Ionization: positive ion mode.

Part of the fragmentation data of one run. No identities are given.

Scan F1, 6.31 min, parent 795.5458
89.0585(1)
791.5893(3)
792.5935(2)
793.5272(2)
795.5453(100)

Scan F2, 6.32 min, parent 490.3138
89.0581(12)
133.0853(17)
144.0777(6)
166.0906(8)
177.1132(11)
210.1170(7)
221.1380(9)
232.1319(4)
395.2274(4)
487.3041(18)
487.3593(57)
487.8052(11)
488.3645(20)
490.3115(100)

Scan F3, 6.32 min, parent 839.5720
835.5154(1)
835.6193(4)
836.6196(2)
837.5532(2)
837.6184(1)
839.5717(100)

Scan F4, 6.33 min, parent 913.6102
133.0845(1)
177.1154(1)
909.6561(4)
910.6577(2)
911.6634(1)
913.6093(100)

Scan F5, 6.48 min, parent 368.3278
113.0701(86)
114.0722(4)
130.0970(82)
131.0999(3)
282.2798(7)
368.3276(100)

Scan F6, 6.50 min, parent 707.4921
704.5438(1)
707.4925(100)

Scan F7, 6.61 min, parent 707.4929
704.5396(1)
707.4925(100)

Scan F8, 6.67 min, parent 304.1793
85.0984(31)
99.1147(10)
116.9628(11)
176.9844(15)
178.9984(9)
191.0627(9)
205.0163(46)
213.0787(20)
233.0441(11)
248.0399(12)
249.0449(21)
293.0654(48)
294.0735(9)
304.1802(100)

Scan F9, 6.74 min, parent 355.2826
263.2393(1)
282.2774(1)
309.3299(2)
353.3535(47)
355.2822(100)

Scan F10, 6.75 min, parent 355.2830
118.0849(2)
308.2904(2)
309.3278(2)
353.3528(74)
355.2820(100)

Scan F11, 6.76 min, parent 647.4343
211.1376(3)
247.0234(3)
255.2287(3)
331.1653(3)
333.1495(5)
485.3532(3)
585.4183(3)
608.3566(5)
644.4088(4)
644.5023(3)
645.4144(5)
645.4533(3)
645.5133(4)
647.4347(100)

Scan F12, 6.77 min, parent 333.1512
90.9466(2)
119.0841(2)
178.9775(2)
183.9803(2)
205.0107(2)
215.0362(2)
227.0404(2)
255.0680(2)
275.0709(2)
281.0902(3)
300.6777(2)
329.1180(4)
331.1387(10)
333.1517(100)

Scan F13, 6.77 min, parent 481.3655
89.0590(23)
133.0857(23)
177.1126(8)
221.1418(3)
283.1752(38)
284.1808(10)
315.2837(3)
416.1895(26)
417.1979(4)
421.3580(3)
465.3778(47)
466.3773(12)
479.3481(9)
481.3664(100)

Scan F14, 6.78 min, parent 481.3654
89.0580(15)
133.0849(13)
134.0888(2)
177.1136(8)
265.1618(3)
283.1783(25)
284.1795(4)
398.1775(3)
416.1903(13)
465.3781(38)
466.3830(13)
479.2798(2)
479.3152(3)
481.3647(100)

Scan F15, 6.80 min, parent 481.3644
85.1003(3)
89.0581(15)
133.0860(15)
177.1141(8)
283.1751(18)
284.1816(4)
315.2897(3)
416.1883(4)
417.1878(3)
465.3788(40)
466.3833(12)
479.2964(7)
479.3483(5)
481.3661(100)

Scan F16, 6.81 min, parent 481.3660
85.1003(6)
89.0584(29)
133.0850(21)
177.1121(12)
195.1239(6)
225.1279(5)
243.1419(6)
283.1754(39)
284.1777(7)
416.1913(6)
465.3759(56)
466.3790(11)
479.3474(24)
481.3640(100)

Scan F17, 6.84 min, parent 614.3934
89.0558(5)
117.0911(4)
177.1124(4)
221.1389(4)
333.1572(4)
570.2812(7)
571.2891(4)
603.3953(3)
603.9095(4)
611.3805(7)
611.4526(4)
611.9167(8)
612.4151(9)
614.3956(100)

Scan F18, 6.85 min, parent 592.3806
89.0586(3)
133.0833(2)
177.1103(3)
254.1537(3)
282.2781(3)
285.2791(3)
330.2362(3)
483.2923(3)
581.3844(2)
581.8871(3)
589.4268(51)
589.9047(15)
590.4041(20)
592.3787(100)

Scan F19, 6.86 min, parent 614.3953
99.1130(5)
133.0858(16)
333.1520(14)
377.2246(6)
389.2169(6)
505.2845(5)
570.2750(6)
588.2952(6)
611.3923(11)
611.4398(6)
611.4836(5)
611.9156(15)
612.4161(7)
614.3947(100)

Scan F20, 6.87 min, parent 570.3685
89.0589(10)
133.0873(10)
177.1147(6)
188.1030(3)
221.1423(4)
254.1417(3)
285.2816(3)
286.2153(2)
559.3777(3)
559.8705(3)
567.3541(6)
567.8825(11)
568.3897(12)
570.3680(100)

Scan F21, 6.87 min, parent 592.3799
89.0593(7)
133.0844(3)
188.1030(3)
281.3000(3)
411.3700(6)
483.2791(3)
559.3721(4)
581.3929(10)
581.8906(4)
582.3780(3)
589.4257(76)
589.8984(11)
590.4333(33)
592.3796(100)

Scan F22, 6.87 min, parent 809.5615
184.0738(12)
185.0748(1)
333.1549(1)
355.2846(1)
391.3019(2)
395.3666(2)
768.3099(1)
805.6102(4)
806.5320(1)
806.6145(1)
807.4715(1)
807.5234(1)
807.5641(1)
809.5612(100)

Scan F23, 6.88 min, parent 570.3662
89.0582(4)
133.0845(4)
166.0883(3)
308.2292(2)
330.2374(2)
461.7657(2)
559.3830(3)
559.8807(6)
560.3793(2)
567.3118(2)
567.3651(3)
567.8792(6)
568.3842(9)
570.3668(100)

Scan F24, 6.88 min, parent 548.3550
89.0576(7)
133.0852(5)
144.0742(2)
177.1125(4)
221.1374(3)
232.1323(3)
537.3634(4)
537.8632(6)
538.3658(2)
545.4011(30)
545.8487(5)
546.3745(12)
546.3986(11)
548.3541(100)

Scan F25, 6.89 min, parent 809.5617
184.0735(25)
310.3106(2)
390.3138(2)
391.2946(5)
395.3539(2)
396.3652(1)
437.3025(2)
439.3251(2)
805.5087(2)
805.6038(3)
806.5347(2)
806.5853(2)
807.5153(2)
809.5595(100)

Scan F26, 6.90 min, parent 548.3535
89.0589(4)
166.0910(5)
177.1104(2)
188.1036(6)
210.1197(2)
232.1292(3)
276.1534(3)
537.3657(4)
537.8623(6)
545.3656(23)
545.4013(28)
545.8721(4)
546.4001(12)
548.3541(100)

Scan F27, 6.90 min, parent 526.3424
89.0589(6)
133.0851(5)
144.0752(2)
166.0894(4)
177.1128(3)
210.1139(3)
286.2151(2)
417.2401(3)
515.3500(8)
515.8461(3)
523.3353(7)
523.8387(4)
524.3593(3)
526.3411(100)

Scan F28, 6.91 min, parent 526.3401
89.0589(4)
133.0842(5)
166.0905(3)
177.1146(3)
188.1025(3)
210.1157(2)
254.1441(2)
417.2385(4)
515.3539(3)
515.8488(2)
523.3272(3)
523.8354(6)
524.3546(3)
526.3399(100)

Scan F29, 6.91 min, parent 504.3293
85.0990(3)
89.0588(10)
133.0856(7)
155.1006(3)
166.0904(3)
177.1117(5)
395.2247(4)
493.3349(5)
501.3211(6)
501.3746(12)
501.8217(8)
502.3364(3)
502.3814(7)
504.3275(100)

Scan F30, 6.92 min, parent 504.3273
89.0576(5)
133.0853(6)
166.0907(4)
177.1138(3)
210.1165(3)
254.1430(3)
395.2267(4)
493.3349(5)
493.8394(3)
501.3311(9)
501.3751(11)
501.8257(5)
502.3558(6)
504.3267(100)

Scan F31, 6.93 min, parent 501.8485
85.0998(25)
89.0588(100)
133.0846(64)
166.0909(64)
177.1095(58)
188.1037(85)
210.1153(48)
232.1309(52)
254.1423(56)
298.1711(25)
395.2240(54)
493.3298(32)
493.8375(73)
499.3767(65)

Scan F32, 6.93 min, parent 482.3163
85.0985(3)
89.0580(10)
133.0859(8)
166.0886(4)
177.1115(6)
221.1386(3)
232.1275(4)
373.2131(5)
471.3194(5)
479.3097(6)
479.3482(17)
479.8095(6)
480.3504(11)
482.3133(100)

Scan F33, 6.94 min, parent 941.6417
89.0584(1)
133.0840(1)
177.1159(1)
937.6855(5)
938.6931(3)
939.7017(1)
941.6406(100)

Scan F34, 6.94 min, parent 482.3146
89.0578(7)
133.0853(5)
144.0772(3)
155.0971(2)
166.0918(2)
177.1119(4)
188.1032(3)
210.1143(3)
373.2112(4)
471.3240(6)
479.3481(18)
479.8058(12)
480.3512(9)
482.3140(100)

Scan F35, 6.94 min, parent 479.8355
85.0995(32)
89.0589(93)
133.0870(55)
166.0892(36)
177.1119(34)
188.1028(46)
210.1172(54)
221.1385(27)
232.1308(39)
254.1425(38)
373.2121(100)
373.7149(36)
471.3218(36)
471.8258(41)

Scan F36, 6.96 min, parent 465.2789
138.0316(13)
147.0375(5)
160.0477(9)
160.9898(5)
182.0584(10)
204.0708(12)
205.0148(6)
226.0871(10)
248.0980(5)
249.0430(8)
257.1074(6)
367.1694(6)
381.1200(4)
465.2795(100)

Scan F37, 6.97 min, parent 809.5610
184.0739(2)
805.6094(2)
806.6143(1)
809.5619(100)

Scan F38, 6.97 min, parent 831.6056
89.0582(49)
133.0850(42)
177.1132(20)
184.0743(20)
221.1383(11)
283.2705(9)
285.2810(19)
309.1887(10)
329.3043(21)
353.2165(16)
397.2411(7)
529.3289(8)
635.3876(8)
831.6036(100)

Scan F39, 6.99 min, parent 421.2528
85.0999(9)
138.0323(12)
147.0366(13)
160.0468(12)
179.0017(6)
182.0605(10)
204.0722(11)
205.0155(10)
235.0894(4)
249.0428(10)
257.1017(5)
323.1435(20)
337.0905(6)
421.2520(100)

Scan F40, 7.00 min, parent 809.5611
184.0731(1)
805.6073(2)
806.6109(2)
809.5616(100)

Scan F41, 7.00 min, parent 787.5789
89.0585(49)
117.0901(12)
133.0861(36)
134.0891(7)
177.1124(25)
184.0736(19)
221.1387(15)
241.2514(7)
265.1652(8)
285.2778(21)
309.1906(12)
329.3062(16)
591.3636(7)
787.5765(100)

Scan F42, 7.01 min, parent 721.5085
718.5586(1)
721.5079(100)

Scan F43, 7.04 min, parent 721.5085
718.5647(1)
721.5077(100)

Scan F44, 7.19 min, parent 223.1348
85.0994(7)
116.9635(10)
132.9577(7)
134.9733(16)
135.9784(5)
150.9709(8)
158.9751(11)
159.9661(5)
160.9877(13)
178.9993(51)
205.0153(100)
206.0180(33)
210.1276(19)
211.0381(8)

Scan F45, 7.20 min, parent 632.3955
89.0574(9)
133.0853(12)
160.0473(4)
166.0897(6)
177.1116(8)
182.0582(6)
210.1185(4)
624.7245(4)
628.9128(4)
629.4173(5)
630.0474(5)
630.4046(19)
630.7357(25)
632.3923(100)

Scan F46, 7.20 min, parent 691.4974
123.1110(1)
160.0472(1)
184.0756(1)
335.1654(1)
361.1811(1)
365.4441(1)
385.1796(1)
391.2836(1)
408.2180(1)
657.3898(1)
688.4338(2)
688.5435(1)
689.4651(2)
691.4968(100)

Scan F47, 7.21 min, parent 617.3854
89.0595(12)
133.0844(11)
166.0887(5)
247.9319(5)
393.9745(6)
413.9738(5)
455.9904(6)
475.9921(5)
477.9919(6)
540.0085(19)
558.0189(5)
615.3780(7)
615.7303(15)
617.3834(100)

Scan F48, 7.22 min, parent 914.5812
89.0582(3)
133.0864(2)
166.0922(2)
177.1088(1)
283.2653(4)
483.3735(1)
647.3597(1)
904.0861(1)
910.1236(1)
911.1374(1)
911.5928(3)
912.0997(17)
912.6065(17)
914.5819(100)

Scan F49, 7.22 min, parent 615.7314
89.0589(57)
133.0858(68)
138.0314(25)
144.0747(36)
166.0900(33)
177.1124(37)
188.1050(29)
221.1390(24)
249.0395(23)
335.1650(23)
610.0607(23)
610.3894(43)
613.4227(28)
615.7252(100)

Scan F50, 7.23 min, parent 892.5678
89.0581(3)
133.0848(2)
177.1112(1)
221.1415(1)
283.2651(3)
285.2722(1)
377.2185(1)
882.0905(1)
888.1077(1)
888.6263(2)
889.5464(2)
890.0901(22)
890.5901(28)
892.5677(100)

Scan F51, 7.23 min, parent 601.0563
89.0579(78)
133.0853(75)
144.0789(22)
177.1108(39)
188.1035(23)
210.1179(22)
322.2389(24)
339.8953(22)
595.3794(25)
595.7110(32)
596.0521(27)
598.4859(25)
599.4161(40)
601.0515(100)

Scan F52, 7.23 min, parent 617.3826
89.0588(13)
133.0856(11)
243.9396(13)
245.9384(13)
246.9221(11)
269.9366(14)
290.9290(11)
393.9684(13)
413.9747(12)
477.9881(18)
540.0048(38)
558.0195(17)
615.7249(17)
617.3833(100)

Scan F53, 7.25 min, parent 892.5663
89.0574(4)
133.0842(3)
177.1128(3)
283.2645(23)
284.2672(6)
357.3408(3)
424.3555(2)
446.3377(4)
889.5535(3)
889.6118(3)
890.0872(16)
890.5842(19)
890.6390(17)
892.5673(100)

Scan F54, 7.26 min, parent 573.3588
85.1005(6)
89.0578(25)
133.0858(21)
144.0772(10)
166.0905(12)
177.1116(9)
182.0593(8)
188.1037(6)
204.0709(8)
210.1169(6)
566.0302(9)
571.3521(13)
571.6982(15)
573.3561(100)

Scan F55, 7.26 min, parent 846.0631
89.0582(11)
133.0850(8)
166.0887(6)
177.1122(8)
221.1427(6)
283.2632(46)
284.2678(10)
377.2145(10)
424.3549(8)
837.5573(6)
842.5006(7)
843.5821(18)
844.0837(15)
846.0653(100)

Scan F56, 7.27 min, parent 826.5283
89.0584(2)
133.0856(2)
177.1121(2)
184.0739(2)
204.0713(1)
243.1509(1)
283.2642(3)
815.5389(1)
816.0461(1)
816.5358(1)
823.5742(1)
824.0505(23)
824.5520(21)
826.5280(100)

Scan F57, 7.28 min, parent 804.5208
89.0587(3)
133.0849(4)
177.1124(2)
184.0726(2)
221.1424(2)
265.1652(1)
283.2632(14)
284.2677(3)
357.3351(1)
793.5225(1)
801.5048(2)
802.0369(18)
802.5404(17)
804.5140(100)

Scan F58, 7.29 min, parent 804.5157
89.0577(1)
133.0852(3)
177.1129(2)
184.0732(1)
221.1392(1)
283.2635(7)
284.2692(1)
793.5239(1)
794.0251(2)
794.5203(1)
801.4998(1)
802.0366(24)
802.5394(27)
804.5151(100)

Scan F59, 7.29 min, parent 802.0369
89.0586(8)
133.0847(8)
177.1132(7)
184.0734(7)
221.1391(7)
283.2642(28)
284.2700(7)
793.5252(5)
794.0202(12)
798.4744(7)
798.9681(6)
799.5624(16)
800.0605(17)
802.0366(100)

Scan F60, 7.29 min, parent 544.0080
89.0580(14)
133.0853(12)
144.0762(7)
147.0382(4)
166.0933(6)
177.1128(8)
182.0591(5)
204.0707(5)
210.1174(6)
377.2164(4)
536.6804(4)
542.0024(12)
542.3381(10)
544.0049(100)

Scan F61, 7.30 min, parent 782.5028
89.0582(2)
133.0860(4)
177.1118(3)
221.1377(1)
265.1660(1)
283.2629(2)
771.5120(2)
772.0104(2)
772.5176(1)
779.4973(2)
779.5484(2)
780.0237(30)
780.5255(28)
782.5020(100)

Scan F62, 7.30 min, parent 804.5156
85.1002(1)
89.0581(2)
133.0851(2)
177.1121(2)
184.0726(4)
283.2643(6)
377.2167(1)
771.5068(1)
794.0278(1)
794.5343(1)
801.5081(1)
802.0324(21)
802.5380(18)
804.5144(100)

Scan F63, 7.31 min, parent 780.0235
89.0591(12)
133.0855(12)
177.1109(6)
221.1389(4)
265.1659(3)
377.2172(3)
771.5124(8)
772.0096(7)
772.5089(4)
776.4584(6)
776.9517(4)
777.5453(18)
778.0493(12)
780.0229(100)

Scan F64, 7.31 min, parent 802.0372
89.0576(17)
133.0862(31)
177.1125(19)
184.0732(10)
283.2645(50)
776.4481(12)
776.9609(16)
793.5241(11)
798.4724(38)
798.9661(22)
799.4651(12)
799.5643(23)
800.0593(14)
802.0354(100)

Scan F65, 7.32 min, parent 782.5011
89.0580(2)
133.0869(2)
177.1115(2)
313.3087(1)
419.3289(1)
749.9923(1)
751.4291(1)
771.5123(2)
772.0138(2)
778.5486(1)
779.5490(7)
780.0211(22)
780.5256(21)
782.5025(100)

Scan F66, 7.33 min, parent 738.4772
89.0578(2)
133.0854(3)
144.0778(1)
177.1127(2)
221.1380(2)
283.2621(1)
727.4836(2)
727.9814(2)
728.4868(1)
735.4723(2)
735.5226(3)
735.9968(23)
736.4972(20)
738.4740(100)

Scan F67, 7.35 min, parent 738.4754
89.0583(3)
131.0806(3)
133.0860(2)
144.0789(2)
177.1128(2)
221.1392(1)
369.3106(2)
705.9780(1)
727.4822(2)
727.9851(3)
735.5258(6)
735.9969(23)
736.5002(21)
738.4738(100)

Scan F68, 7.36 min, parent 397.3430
113.0701(5)
114.0541(37)
115.0570(2)
131.0811(100)
132.0837(5)
397.3427(90)

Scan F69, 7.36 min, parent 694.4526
89.0579(3)
117.0894(1)
133.0861(3)
177.1126(3)
221.1398(2)
243.1531(1)
265.1661(1)
683.4561(3)
683.9587(2)
691.4363(2)
691.4946(4)
691.9691(19)
692.4727(15)
694.4485(100)

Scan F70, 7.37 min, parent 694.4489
89.0583(3)
133.0854(2)
144.0772(1)
166.0909(1)
177.1125(1)
221.1376(2)
683.4624(3)
683.9584(2)
684.4633(1)
691.4370(2)
691.4971(3)
691.9693(18)
692.4717(14)
694.4478(100)

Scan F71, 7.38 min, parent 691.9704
89.0583(19)
133.0850(18)
177.1129(15)
221.1382(5)
357.3371(4)
666.3939(4)
683.4565(16)
683.9586(11)
684.4595(8)
688.4029(7)
688.9088(7)
689.4929(13)
690.0016(8)
691.9694(100)

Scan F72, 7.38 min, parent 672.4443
89.0573(4)
133.0853(6)
177.1128(5)
199.1264(2)
221.1380(3)
243.1522(2)
265.1650(2)
283.2626(3)
661.4444(3)
661.9442(2)
669.4272(1)
669.9564(17)
670.4597(15)
672.4347(100)

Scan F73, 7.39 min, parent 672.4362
89.0581(3)
133.0859(4)
155.0986(1)
177.1123(3)
221.1417(1)
254.1448(1)
283.2639(1)
661.4446(4)
661.9442(3)
662.4485(1)
669.4274(2)
669.9567(19)
670.4572(12)
672.4345(100)

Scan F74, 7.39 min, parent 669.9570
89.0582(14)
133.0860(19)
177.1129(13)
221.1394(9)
283.2645(7)
549.3152(6)
659.4704(5)
661.4451(16)
661.9431(14)
662.4531(7)
666.3911(6)
667.4816(7)
667.9763(8)
669.9572(100)

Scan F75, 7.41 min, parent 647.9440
89.0583(27)
133.0853(21)
144.0766(7)
177.1129(15)
221.1392(6)
232.1280(8)
333.1902(6)
639.4307(24)
639.9338(20)
640.4309(7)
644.3790(7)
645.4600(7)
645.9664(6)
647.9435(100)

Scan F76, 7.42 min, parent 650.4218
89.0580(4)
133.0851(2)
144.0780(1)
177.1127(2)
221.1389(2)
329.1759(1)
347.1864(1)
639.4319(4)
639.9368(2)
647.4106(2)
647.4746(1)
647.9426(11)
648.4480(9)
650.4215(100)

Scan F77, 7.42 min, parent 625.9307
89.0591(24)
133.0851(23)
177.1131(17)
221.1380(13)
505.2946(9)
505.7946(6)
617.4171(32)
617.9215(21)
618.4169(11)
622.0279(32)
623.0318(71)
623.4562(7)
624.0339(12)
625.9299(100)

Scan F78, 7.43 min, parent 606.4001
89.0583(5)
133.0852(6)
155.1000(2)
177.1129(6)
199.1255(1)
221.1386(3)
243.1516(2)
595.4038(4)
595.9058(3)
603.3882(1)
603.4457(2)
603.9154(10)
604.4205(8)
606.3956(100)

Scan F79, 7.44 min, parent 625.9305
89.0586(12)
133.0851(16)
177.1136(10)
254.1416(6)
540.0032(8)
541.0114(7)
617.4190(15)
617.9183(13)
622.0298(40)
623.0311(100)
623.3679(6)
623.4564(7)
624.0321(17)
625.9327(65)

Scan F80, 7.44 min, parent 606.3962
89.0580(3)
133.0861(3)
177.1125(3)
188.1031(1)
210.1165(1)
221.1399(1)
483.2805(2)
595.4037(5)
595.9069(4)
596.4081(1)
603.3865(1)
603.9178(11)
604.4189(9)
606.3956(100)

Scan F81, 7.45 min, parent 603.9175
89.0586(28)
133.0857(31)
177.1108(19)
188.1029(8)
210.1180(8)
221.1381(15)
232.1309(7)
254.1406(8)
483.2779(10)
483.7824(9)
595.4056(37)
595.9075(31)
596.4071(11)
603.9168(100)

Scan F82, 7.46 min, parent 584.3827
89.0580(3)
133.0857(4)
177.1120(2)
188.1036(1)
210.1167(2)
221.1387(2)
232.1304(2)
461.2663(2)
573.3904(5)
573.8929(4)
581.3755(1)
581.9040(8)
582.4051(6)
584.3825(100)

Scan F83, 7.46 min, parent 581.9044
89.0579(31)
133.0852(34)
144.0772(9)
177.1130(18)
188.1031(13)
221.1401(10)
232.1325(10)
254.1427(9)
276.1564(12)
461.2680(14)
461.7709(14)
573.3923(49)
573.8933(42)
581.9034(100)

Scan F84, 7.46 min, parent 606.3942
89.0588(2)
133.0841(3)
144.0780(1)
177.1138(2)
188.1019(2)
232.1311(2)
483.2788(2)
573.3854(2)
595.4045(3)
595.9000(3)
603.3826(2)
603.9155(8)
604.4200(9)
606.3953(100)

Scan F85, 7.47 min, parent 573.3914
85.0993(23)
89.0578(97)
133.0847(100)
144.0768(26)
166.0897(65)
177.1126(60)
188.1039(87)
210.1178(59)
221.1383(28)
232.1285(47)
254.1429(26)
377.2187(29)
461.2652(36)
570.3677(36)

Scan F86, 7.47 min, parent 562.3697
89.0585(4)
133.0864(4)
166.0903(2)
177.1124(4)
188.1033(2)
210.1159(1)
232.1298(2)
439.2524(2)
551.3771(5)
551.8804(4)
559.3615(2)
559.8913(6)
560.3917(5)
562.3692(100)

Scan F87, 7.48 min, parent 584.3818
89.0583(2)
133.0857(2)
166.0909(2)
177.1130(2)
188.1053(1)
254.1413(2)
461.2637(2)
573.3907(4)
573.8933(4)
574.3954(1)
581.3748(2)
581.9030(7)
582.4055(8)
584.3821(100)

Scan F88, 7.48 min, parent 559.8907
89.0588(67)
133.0849(46)
144.0762(15)
166.0896(17)
177.1129(51)
188.1046(20)
232.1320(17)
254.1455(20)
344.2553(18)
439.2527(50)
439.7522(19)
551.3784(77)
551.8799(63)
559.8887(100)

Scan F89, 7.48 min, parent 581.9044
89.0570(43)
133.0843(51)
177.1125(32)
210.1189(20)
254.1421(23)
276.1548(15)
344.2560(14)
461.2691(18)
461.7639(15)
556.8278(20)
573.3896(65)
573.8942(38)
578.8376(24)
581.9023(100)

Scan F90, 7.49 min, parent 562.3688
89.0584(3)
133.0857(3)
166.0896(1)
177.1131(1)
188.1035(2)
210.1171(1)
232.1313(1)
439.2521(2)
551.3809(3)
551.8798(4)
559.3616(1)
559.8898(5)
560.3937(4)
562.3689(100)

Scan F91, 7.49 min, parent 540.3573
89.0584(5)
133.0844(6)
177.1130(4)
210.1159(1)
221.1393(2)
254.1424(1)
417.2389(2)
529.3673(2)
529.8685(3)
537.3486(2)
537.8753(3)
538.3805(3)
538.4542(1)
540.3561(100)
